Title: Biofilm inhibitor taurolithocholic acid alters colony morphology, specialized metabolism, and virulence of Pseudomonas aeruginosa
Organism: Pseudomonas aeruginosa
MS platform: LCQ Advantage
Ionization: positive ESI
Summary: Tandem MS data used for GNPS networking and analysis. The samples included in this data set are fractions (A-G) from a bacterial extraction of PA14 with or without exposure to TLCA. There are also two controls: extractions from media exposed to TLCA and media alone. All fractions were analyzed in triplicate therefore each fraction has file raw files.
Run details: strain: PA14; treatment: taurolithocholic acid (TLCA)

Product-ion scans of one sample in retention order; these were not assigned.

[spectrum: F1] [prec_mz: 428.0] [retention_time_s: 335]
Ion m/z      Abund
=========================
167.3        8.00
210.2        6.35
210.8        100.00
211.8        23.85
216.1        10.29
216.9        32.31
308.9        4.00
313.9        79.30
315.0        38.86
330.9        5.95
342.0        4.74
391.8        12.10
405.1        9.41
409.0        39.36
410.1        45.41
426.1        6.24
$$$$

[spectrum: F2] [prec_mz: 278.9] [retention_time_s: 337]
Ion m/z      Abund
=========================
149.0        80.91
166.5        49.29
174.7        7.10
204.5        100.00
222.6        6.12
256.2        21.77
258.1        8.54
262.0        8.64
271.8        24.87
278.9        15.37
$$$$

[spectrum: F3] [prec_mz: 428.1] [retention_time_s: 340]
Ion m/z      Abund
=========================
182.7        11.97
198.5        10.75
210.7        77.65
211.9        35.98
216.8        66.00
218.0        4.68
233.8        4.16
308.1        13.22
314.0        58.55
314.9        100.00
330.9        10.45
391.1        5.78
408.9        35.98
410.1        42.96
427.9        7.25
$$$$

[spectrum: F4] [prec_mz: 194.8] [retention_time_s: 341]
Ion m/z      Abund
=========================
69.7         17.97
88.7         17.59
97.9         3.15
106.7        2.95
130.6        13.53
132.7        6.84
155.5        13.45
158.7        4.58
161.7        46.41
162.7        36.06
165.7        15.04
166.6        11.47
176.6        35.86
178.1        9.66
179.4        72.17
180.3        38.65
193.3        24.49
195.0        100.00
$$$$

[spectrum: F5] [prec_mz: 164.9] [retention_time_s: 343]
Ion m/z      Abund
=========================
58.0         7.10
76.5         28.61
104.6        35.36
108.8        7.60
119.9        7.22
120.8        23.73
122.6        17.42
131.4        24.75
132.6        100.00
134.5        16.19
136.6        21.96
146.8        9.80
149.5        32.82
150.4        83.95
153.6        48.09
164.8        41.34
$$$$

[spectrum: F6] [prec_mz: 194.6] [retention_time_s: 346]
Ion m/z      Abund
=========================
69.9         17.11
84.3         4.18
110.7        23.60
132.9        5.68
145.7        5.85
158.7        10.44
161.1        5.34
161.7        40.89
162.7        16.96
176.6        12.30
178.1        5.65
179.5        100.00
194.9        88.28
$$$$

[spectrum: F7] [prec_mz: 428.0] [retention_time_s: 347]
Ion m/z      Abund
=========================
182.9        14.64
198.8        7.52
210.8        100.00
211.7        28.55
216.8        62.79
217.9        9.05
307.9        5.30
308.8        5.91
314.0        89.84
314.9        28.07
391.0        6.77
408.9        60.50
410.1        24.68
426.1        8.64
428.1        18.33
$$$$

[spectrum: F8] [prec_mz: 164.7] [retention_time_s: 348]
Ion m/z      Abund
=========================
58.7         18.25
103.7        22.61
104.8        21.15
107.8        14.31
120.9        27.03
132.7        69.30
133.5        13.61
136.8        10.83
138.6        13.34
144.8        10.68
146.7        74.55
149.4        43.97
150.5        100.00
153.3        8.39
154.7        18.18
164.6        32.98
$$$$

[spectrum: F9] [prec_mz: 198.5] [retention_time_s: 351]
Ion m/z      Abund
=========================
86.0         7.13
106.6        17.91
113.7        12.30
120.6        8.03
125.0        13.77
144.7        11.44
149.0        14.54
153.6        33.91
154.9        6.99
162.8        10.34
165.5        10.25
166.6        22.41
169.5        14.11
174.1        11.13
180.0        21.31
180.9        100.00
184.5        18.46
$$$$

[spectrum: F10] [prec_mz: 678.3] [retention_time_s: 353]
Ion m/z      Abund
=========================
217.8        7.54
234.9        4.13
244.0        4.83
304.0        12.23
321.7        7.59
389.0        8.85
417.0        66.06
434.3        7.92
435.0        100.00
469.9        4.86
660.2        5.57
678.1        7.44
$$$$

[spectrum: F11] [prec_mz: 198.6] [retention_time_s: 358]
Ion m/z      Abund
=========================
110.7        11.13
114.8        5.52
123.0        13.24
124.9        12.25
135.8        12.78
140.3        4.08
145.7        9.32
161.7        6.81
162.9        12.52
166.1        32.25
166.7        13.22
167.8        14.21
179.8        29.03
180.8        100.00
181.9        7.66
183.1        11.17
184.3        23.79
198.9        18.51
$$$$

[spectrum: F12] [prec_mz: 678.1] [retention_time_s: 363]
Ion m/z      Abund
=========================
234.7        6.14
243.8        13.94
303.9        4.62
356.9        5.51
388.9        5.69
407.0        10.38
416.9        77.88
434.9        100.00
660.0        4.41
660.8        4.93
678.3        12.50
$$$$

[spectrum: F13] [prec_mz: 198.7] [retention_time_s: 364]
Ion m/z      Abund
=========================
85.9         10.42
106.9        13.27
112.9        19.14
123.2        6.36
152.6        35.23
162.7        14.59
165.9        13.16
166.6        64.99
167.5        12.16
180.2        100.00
180.8        95.12
183.4        16.47
184.5        79.30
$$$$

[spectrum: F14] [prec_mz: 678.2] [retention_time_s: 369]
Ion m/z      Abund
=========================
235.0        5.68
243.9        13.89
304.0        4.33
321.8        9.33
406.9        9.43
416.2        4.01
416.9        92.77
434.9        100.00
470.1        4.20
514.0        8.46
660.1        7.40
678.0        12.44
$$$$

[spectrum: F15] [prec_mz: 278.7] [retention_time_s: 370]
Ion m/z      Abund
=========================
128.8        8.47
148.7        54.98
204.0        34.08
204.7        100.00
210.3        7.27
220.1        7.30
222.5        8.11
235.2        4.03
259.8        8.35
260.7        12.85
278.9        7.64
$$$$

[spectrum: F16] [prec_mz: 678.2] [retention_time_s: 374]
Ion m/z      Abund
=========================
234.9        12.10
243.9        8.33
303.8        12.93
321.9        16.03
389.0        8.63
406.9        19.84
417.0        88.43
434.9        100.00
513.9        12.01
531.8        4.98
660.0        5.78
678.1        14.60
$$$$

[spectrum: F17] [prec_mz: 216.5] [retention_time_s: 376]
Ion m/z      Abund
=========================
130.9        32.62
156.7        36.82
158.3        5.11
169.6        6.29
170.6        22.90
172.7        41.43
175.0        24.73
180.9        16.61
184.0        31.93
188.5        14.51
197.0        8.30
197.9        32.30
198.7        100.00
199.6        15.89
200.8        13.44
202.4        28.56
216.9        45.68
$$$$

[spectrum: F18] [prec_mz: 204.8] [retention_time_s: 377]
Ion m/z      Abund
=========================
176.9        4.27
178.8        4.96
186.6        20.09
187.2        5.29
187.8        100.00
194.1        5.74
204.6        19.52
$$$$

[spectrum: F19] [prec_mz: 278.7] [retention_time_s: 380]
Ion m/z      Abund
=========================
124.9        4.99
146.9        10.60
148.9        82.03
163.0        7.42
176.6        8.86
204.5        100.00
205.1        8.76
259.9        5.71
263.4        6.60
278.6        18.36
$$$$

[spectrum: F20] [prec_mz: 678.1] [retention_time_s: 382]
Ion m/z      Abund
=========================
234.8        12.12
243.9        8.36
303.7        13.65
321.9        17.27
357.1        10.16
389.1        10.06
407.0        17.13
416.9        100.00
434.8        72.90
641.9        4.53
660.1        18.62
678.1        5.16
$$$$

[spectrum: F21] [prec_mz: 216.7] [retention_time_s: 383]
Ion m/z      Abund
=========================
96.9         11.57
122.7        18.58
134.9        29.88
142.3        6.66
146.8        24.49
152.7        23.94
154.8        4.90
159.7        7.14
180.8        21.51
184.7        15.71
196.9        11.80
198.6        100.00
203.8        8.10
216.9        24.05
$$$$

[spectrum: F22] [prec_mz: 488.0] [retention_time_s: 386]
Ion m/z      Abund
=========================
146.6        12.52
216.8        13.53
226.5        5.22
243.9        100.00
244.8        43.51
341.0        79.88
342.1        6.40
463.2        4.39
470.0        7.46
471.0        8.01
488.1        26.49
$$$$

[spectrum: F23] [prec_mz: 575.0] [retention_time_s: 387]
Ion m/z      Abund
=========================
225.7        12.01
244.7        12.94
312.8        7.86
330.9        100.00
341.8        4.39
428.0        66.46
470.0        45.02
557.0        28.88
557.8        5.37
574.9        22.28
$$$$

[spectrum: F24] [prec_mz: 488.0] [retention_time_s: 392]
Ion m/z      Abund
=========================
216.8        14.50
226.9        4.48
243.9        100.00
244.8        34.94
340.9        64.26
342.0        7.18
488.0        16.50
$$$$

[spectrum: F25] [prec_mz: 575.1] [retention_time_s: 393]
Ion m/z      Abund
=========================
225.8        12.73
244.2        7.17
244.9        7.82
312.8        11.08
330.9        100.00
341.8        6.13
428.0        50.24
429.0        9.58
470.0        32.89
557.0        29.42
558.1        11.68
575.0        34.38
$$$$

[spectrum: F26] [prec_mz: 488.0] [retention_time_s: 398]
Ion m/z      Abund
=========================
146.7        5.44
216.7        6.74
226.8        6.16
243.9        94.34
244.8        45.80
341.0        100.00
341.9        17.08
469.8        7.33
488.0        26.46
$$$$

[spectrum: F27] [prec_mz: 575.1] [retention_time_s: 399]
Ion m/z      Abund
=========================
215.9        4.62
216.7        4.66
225.7        13.37
244.6        24.68
312.8        10.23
314.0        6.34
330.9        100.00
342.0        4.77
428.0        77.20
429.1        7.81
470.0        66.36
471.1        10.56
487.9        6.00
557.1        25.05
558.0        14.77
575.0        33.79
$$$$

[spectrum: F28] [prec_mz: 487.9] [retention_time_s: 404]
Ion m/z      Abund
=========================
146.7        13.62
216.7        10.46
243.9        100.00
244.7        26.49
341.0        60.79
341.9        11.87
470.2        5.64
488.0        9.49
$$$$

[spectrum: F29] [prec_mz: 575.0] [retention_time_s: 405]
Ion m/z      Abund
=========================
216.8        5.02
225.8        7.82
244.7        9.45
312.9        8.97
324.0        4.25
330.9        100.00
428.0        44.14
470.0        52.10
557.1        28.78
558.0        6.14
575.1        11.60
$$$$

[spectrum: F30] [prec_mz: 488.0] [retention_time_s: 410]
Ion m/z      Abund
=========================
146.8        10.76
216.8        14.82
226.7        4.44
243.9        100.00
244.8        47.00
340.2        4.05
340.9        83.69
341.8        11.31
469.9        7.82
488.0        26.39
$$$$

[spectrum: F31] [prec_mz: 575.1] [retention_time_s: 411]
Ion m/z      Abund
=========================
225.9        8.28
244.8        15.53
312.9        8.42
330.9        100.00
428.0        52.15
428.9        5.52
470.0        47.09
557.0        27.66
558.0        7.29
575.0        18.66
$$$$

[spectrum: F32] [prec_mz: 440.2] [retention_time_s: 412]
Ion m/z      Abund
=========================
167.1        8.21
170.7        8.85
194.9        28.66
195.8        5.69
210.3        5.15
211.1        34.28
211.9        14.86
212.6        9.24
229.8        54.35
232.5        5.33
315.8        3.97
324.7        70.90
326.8        67.77
342.8        7.43
394.8        7.42
404.9        4.92
422.7        8.50
440.0        100.00
$$$$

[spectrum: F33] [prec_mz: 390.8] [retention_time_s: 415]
Ion m/z      Abund
=========================
148.9        100.00
166.7        53.71
243.9        8.21
244.8        6.03
259.8        10.14
260.5        15.61
278.5        56.15
$$$$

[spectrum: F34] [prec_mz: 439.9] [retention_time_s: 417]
Ion m/z      Abund
=========================
170.8        12.52
182.3        4.98
194.2        4.20
194.9        38.31
196.1        13.18
211.6        100.00
212.7        46.36
229.0        6.59
229.8        33.84
297.1        4.67
309.8        13.01
324.8        51.90
326.9        81.98
342.9        16.39
421.1        12.82
422.9        36.08
440.0        49.17
$$$$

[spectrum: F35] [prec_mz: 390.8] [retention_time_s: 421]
Ion m/z      Abund
=========================
148.9        100.00
166.6        42.07
243.9        6.03
244.8        6.03
260.3        18.13
278.6        77.25
$$$$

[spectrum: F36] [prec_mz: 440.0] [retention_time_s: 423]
Ion m/z      Abund
=========================
167.0        4.85
170.5        4.97
194.7        35.79
195.8        19.48
210.9        19.69
211.9        75.15
212.7        18.10
229.8        41.70
306.9        7.06
310.0        12.81
324.9        100.00
326.8        80.96
334.0        4.22
343.0        15.69
394.8        9.00
422.0        4.32
422.9        21.33
440.0        33.91
$$$$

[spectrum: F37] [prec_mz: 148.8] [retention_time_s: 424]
Ion m/z      Abund
=========================
72.7         6.56
84.6         7.28
89.8         4.30
93.1         5.88
102.6        10.27
116.6        100.00
118.7        7.06
120.7        43.38
124.5        7.61
130.6        40.04
133.3        14.15
134.5        49.56
138.4        4.24
148.8        73.19
$$$$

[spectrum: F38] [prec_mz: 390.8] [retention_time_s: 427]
Ion m/z      Abund
=========================
148.9        100.00
166.6        41.72
244.0        5.39
244.7        13.31
260.4        15.25
278.7        55.18
$$$$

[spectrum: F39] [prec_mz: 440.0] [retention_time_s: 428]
Ion m/z      Abund
=========================
152.3        5.44
170.7        5.64
194.8        66.41
195.9        8.86
210.8        20.53
211.8        68.75
212.7        29.27
229.0        8.89
229.8        58.84
309.6        10.69
324.8        86.28
326.8        100.00
341.9        6.46
342.9        32.50
395.1        5.63
422.9        48.88
429.9        8.50
440.0        76.07
$$$$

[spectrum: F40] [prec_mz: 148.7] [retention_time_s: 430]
Ion m/z      Abund
=========================
104.7        4.73
116.4        100.00
120.8        17.93
129.6        24.06
130.8        35.79
133.1        8.76
134.6        92.77
137.4        16.64
138.5        21.68
148.8        71.14
$$$$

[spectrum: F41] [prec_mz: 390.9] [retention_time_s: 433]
Ion m/z      Abund
=========================
148.9        100.00
166.7        59.62
243.9        10.42
244.8        10.75
260.4        11.46
278.6        75.54
$$$$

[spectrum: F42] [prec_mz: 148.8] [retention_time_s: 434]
Ion m/z      Abund
=========================
68.6         8.52
85.7         4.39
92.7         4.30
106.7        10.18
110.6        4.93
116.5        80.18
120.8        19.31
127.1        5.63
129.8        18.77
131.0        6.56
133.9        27.17
134.5        56.45
138.6        17.27
148.9        100.00
$$$$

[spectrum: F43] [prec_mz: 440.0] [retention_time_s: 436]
Ion m/z      Abund
=========================
152.7        4.04
170.7        6.33
194.9        62.26
195.9        20.59
211.0        27.32
211.9        54.30
212.8        20.37
229.0        7.65
229.8        70.95
306.8        7.11
309.8        13.66
324.2        6.51
324.9        83.79
326.9        100.00
342.9        27.54
422.8        20.62
440.0        94.48
$$$$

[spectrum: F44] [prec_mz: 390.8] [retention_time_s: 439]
Ion m/z      Abund
=========================
148.9        100.00
166.7        51.32
243.8        9.09
244.8        8.91
260.3        19.52
278.6        69.73
$$$$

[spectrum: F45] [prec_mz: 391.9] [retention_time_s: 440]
Ion m/z      Abund
=========================
148.9        100.00
166.7        44.92
244.7        7.24
260.4        38.92
278.6        81.84
279.6        4.22
$$$$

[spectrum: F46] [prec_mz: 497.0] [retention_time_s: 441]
Ion m/z      Abund
=========================
213.0        4.46
229.9        100.00
267.9        19.04
342.9        15.65
364.9        9.29
480.0        6.14
$$$$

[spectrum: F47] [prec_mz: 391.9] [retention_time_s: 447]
Ion m/z      Abund
=========================
112.7        5.00
146.9        4.64
148.9        100.00
150.0        4.27
166.6        44.29
243.9        5.26
244.8        7.83
259.8        12.66
260.5        21.09
277.9        5.10
278.7        89.21
$$$$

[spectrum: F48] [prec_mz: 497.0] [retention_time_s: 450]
Ion m/z      Abund
=========================
229.9        100.00
268.0        11.63
342.9        16.66
$$$$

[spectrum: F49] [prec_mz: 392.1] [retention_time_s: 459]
Ion m/z      Abund
=========================
112.6        4.35
146.7        7.62
148.9        100.00
149.9        7.93
166.6        49.61
243.9        5.27
244.7        14.06
245.9        4.10
257.9        4.72
259.7        6.59
260.5        28.88
277.9        4.92
278.6        79.20
279.7        9.30
$$$$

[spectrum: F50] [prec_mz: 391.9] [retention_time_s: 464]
Ion m/z      Abund
=========================
112.5        4.20
148.9        100.00
166.7        52.88
244.9        9.53
260.4        36.65
278.7        94.92
$$$$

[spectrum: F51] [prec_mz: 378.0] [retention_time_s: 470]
Ion m/z      Abund
=========================
164.7        11.00
168.6        7.31
181.8        19.14
196.2        34.23
196.8        100.00
216.1        5.23
278.8        82.32
314.0        5.15
331.5        5.25
336.0        6.40
337.4        4.76
346.0        5.34
347.9        14.54
349.5        32.89
359.9        18.69
365.8        5.16
368.6        11.29
378.0        22.05
$$$$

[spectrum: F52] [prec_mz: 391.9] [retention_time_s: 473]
Ion m/z      Abund
=========================
112.4        4.93
148.9        100.00
166.7        43.46
244.8        6.93
260.0        9.81
260.6        25.02
278.7        75.24
$$$$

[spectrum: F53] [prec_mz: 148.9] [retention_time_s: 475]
Ion m/z      Abund
=========================
102.7        30.08
104.6        7.81
115.9        11.61
116.6        100.00
120.9        7.57
124.6        4.42
129.8        17.24
130.7        32.81
133.7        6.52
134.5        54.00
138.5        37.94
148.9        54.35
$$$$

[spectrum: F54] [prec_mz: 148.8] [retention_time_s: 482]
Ion m/z      Abund
=========================
102.6        5.93
115.8        6.43
116.6        100.00
130.1        18.96
130.8        17.20
134.4        57.47
138.7        21.42
148.9        55.96
$$$$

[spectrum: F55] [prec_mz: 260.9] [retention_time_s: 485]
Ion m/z      Abund
=========================
135.8        32.01
146.9        3.31
154.8        3.81
215.8        4.66
232.8        36.08
260.9        100.00
$$$$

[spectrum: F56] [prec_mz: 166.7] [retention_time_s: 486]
Ion m/z      Abund
=========================
104.6        18.49
106.6        4.22
119.6        12.39
120.5        12.47
134.6        58.98
136.6        13.60
138.6        8.96
148.6        39.40
151.6        16.53
152.5        100.00
166.9        8.16
$$$$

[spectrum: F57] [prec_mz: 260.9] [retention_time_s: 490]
Ion m/z      Abund
=========================
135.9        27.93
146.8        2.77
154.8        3.91
215.8        5.35
232.8        29.42
260.9        100.00
$$$$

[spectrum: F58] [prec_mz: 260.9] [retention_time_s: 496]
Ion m/z      Abund
=========================
135.9        27.64
146.9        3.81
154.9        4.58
204.6        1.16
215.7        2.39
232.9        25.78
260.9        100.00
$$$$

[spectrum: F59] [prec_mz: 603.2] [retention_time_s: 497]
Ion m/z      Abund
=========================
243.9        35.47
359.9        8.35
407.0        97.85
456.9        6.68
504.0        10.35
585.1        5.62
586.1        12.17
603.1        100.00
$$$$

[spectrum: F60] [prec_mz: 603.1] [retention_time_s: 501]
Ion m/z      Abund
=========================
243.9        39.87
359.9        12.13
407.0        100.00
456.9        7.67
504.0        11.23
585.2        6.57
586.1        17.38
603.1        82.32
$$$$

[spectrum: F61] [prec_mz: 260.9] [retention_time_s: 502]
Ion m/z      Abund
=========================
135.9        38.84
146.8        4.51
154.8        6.60
215.7        4.45
232.8        38.35
260.9        100.00
$$$$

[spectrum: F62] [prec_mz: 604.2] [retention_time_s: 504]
Ion m/z      Abund
=========================
244.0        27.96
244.9        7.25
260.8        3.51
360.0        5.23
361.1        3.52
407.1        74.32
408.0        32.05
457.0        3.47
458.1        4.63
504.1        5.01
504.9        5.36
586.1        9.16
587.2        8.59
604.1        100.00
$$$$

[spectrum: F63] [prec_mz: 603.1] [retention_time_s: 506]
Ion m/z      Abund
=========================
243.9        43.12
260.7        6.21
359.9        10.97
407.0        100.00
457.0        7.75
504.0        13.46
586.1        12.00
603.1        75.73
$$$$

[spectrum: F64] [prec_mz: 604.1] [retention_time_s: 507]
Ion m/z      Abund
=========================
244.0        18.75
244.9        5.02
360.1        5.01
407.0        76.51
408.0        29.24
457.0        3.28
504.0        5.43
505.2        3.28
586.3        10.67
587.3        5.46
604.1        100.00
$$$$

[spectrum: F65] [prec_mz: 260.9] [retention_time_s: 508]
Ion m/z      Abund
=========================
135.9        27.49
146.8        2.73
154.9        3.31
204.7        1.68
215.7        3.84
232.8        32.62
243.9        1.49
260.9        100.00
$$$$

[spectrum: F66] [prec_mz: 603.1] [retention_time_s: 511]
Ion m/z      Abund
=========================
244.0        36.89
260.7        6.96
360.0        10.11
406.9        100.00
503.9        12.26
586.1        16.06
603.1        80.32
$$$$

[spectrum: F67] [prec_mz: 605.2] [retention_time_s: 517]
Ion m/z      Abund
=========================
226.8        1.89
243.9        12.59
244.9        12.24
245.9        6.54
262.7        1.86
361.0        2.01
361.9        2.01
407.1        21.46
408.0        33.57
408.9        39.01
458.2        2.24
459.0        2.21
505.0        2.59
506.0        7.58
549.8        1.78
587.0        4.13
588.0        4.82
605.1        100.00
$$$$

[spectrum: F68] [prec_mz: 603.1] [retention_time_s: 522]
Ion m/z      Abund
=========================
243.9        35.62
260.8        5.53
360.0        10.15
407.0        100.00
456.9        7.04
504.0        8.92
586.1        8.64
603.1        74.17
$$$$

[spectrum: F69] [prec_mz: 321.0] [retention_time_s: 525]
Ion m/z      Abund
=========================
265.6        9.25
298.5        100.00
299.4        9.05
302.8        5.69
303.9        4.17
304.8        7.10
306.7        48.71
312.4        24.21
313.9        29.61
321.0        13.12
$$$$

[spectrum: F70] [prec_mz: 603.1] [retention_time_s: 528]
Ion m/z      Abund
=========================
243.9        42.31
260.8        9.30
359.9        11.73
407.0        100.00
456.9        6.40
504.0        12.21
586.1        12.01
603.1        86.67
$$$$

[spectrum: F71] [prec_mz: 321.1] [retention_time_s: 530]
Ion m/z      Abund
=========================
210.2        4.02
245.0        4.88
273.4        4.51
285.9        4.48
289.5        5.24
298.6        100.00
299.7        4.66
301.7        5.69
303.3        10.60
304.1        6.16
305.2        4.00
306.3        22.05
307.1        21.73
312.4        25.73
313.9        42.68
314.6        7.67
321.0        14.04
$$$$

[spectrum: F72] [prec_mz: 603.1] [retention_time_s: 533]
Ion m/z      Abund
=========================
243.9        39.14
260.7        4.09
359.9        8.71
406.9        100.00
456.9        5.56
504.0        14.01
586.1        14.28
603.1        74.56
$$$$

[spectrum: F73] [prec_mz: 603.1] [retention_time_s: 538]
Ion m/z      Abund
=========================
243.9        33.72
260.7        4.49
360.0        7.63
406.9        100.00
456.8        5.13
504.0        9.49
586.0        8.17
603.1        65.53
$$$$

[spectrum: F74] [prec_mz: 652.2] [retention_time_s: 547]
Ion m/z      Abund
=========================
295.9        6.34
313.9        45.19
426.9        23.60
617.0        43.31
633.6        4.17
634.2        100.00
635.0        22.33
652.3        5.36
$$$$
